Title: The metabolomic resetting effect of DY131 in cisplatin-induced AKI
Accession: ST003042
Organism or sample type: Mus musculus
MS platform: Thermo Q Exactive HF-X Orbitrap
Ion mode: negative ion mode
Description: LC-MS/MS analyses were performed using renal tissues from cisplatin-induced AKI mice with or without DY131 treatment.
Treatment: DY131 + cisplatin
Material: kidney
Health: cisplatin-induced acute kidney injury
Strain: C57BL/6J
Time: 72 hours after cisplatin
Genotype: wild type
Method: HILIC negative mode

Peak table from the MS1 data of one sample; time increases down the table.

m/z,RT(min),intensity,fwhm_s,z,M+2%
184.937,0.12,1.2e4,18,-,-
258.957,0.20,1.6e4,4,-,-
200.092,0.22,1.3e4,8,-,-
118.040,0.23,3.1e4,11,-,-
90.027,0.23,2.4e4,6,-,-
213.185,0.23,1.4e4,9,-,-
100.003,0.26,2.6e4,12,-,-
191.055,0.28,1.8e4,11,-,-
231.943,0.28,1.5e4,6,-,-
153.029,0.31,2.2e4,6,-,-
194.905,0.31,1.4e4,8,-,-
310.174,0.34,3.2e4,7,-,-
210.008,0.34,1.7e4,9,-,-
247.028,0.45,2.3e5,7,-,-
147.945,0.51,1.4e5,4,-,-
653.536,0.53,2.5e5,4,-,-
179.037,0.53,1.4e5,6,-,-
100.932,0.56,1.8e5,6,-,-
734.475,0.56,1.3e5,5,-,-
130.943,0.57,1.7e5,4,-,-
143.107,0.57,1.2e5,5,-,-
105.018,0.60,2.6e5,3,-,-
73.028,0.68,2.1e5,50,-,-
203.019,0.68,1.7e5,8,-,-
126.935,0.71,1.8e5,4,-,-
144.044,0.71,1.7e5,5,-,-
111.019,0.74,1.6e5,7,-,-
496.247,0.75,2.2e5,6,-,-
182.045,0.75,1.9e5,5,-,-
482.120,0.77,2.5e5,6,-,-
476.278,0.78,2.4e5,9,-,-
166.993,0.78,1.9e5,14,-,-
745.500,0.80,2.6e5,4,-,-
139.937,0.80,1.6e5,26,-,-
163.017,0.81,1.4e5,5,-,-
102.018,0.81,9.6e4,13,-,-
188.019,0.83,2.5e5,4,-,-
107.049,0.83,2.4e5,4,-,-
131.034,0.83,6.2e4,9,-,-
146.024,0.84,2.4e5,13,-,-
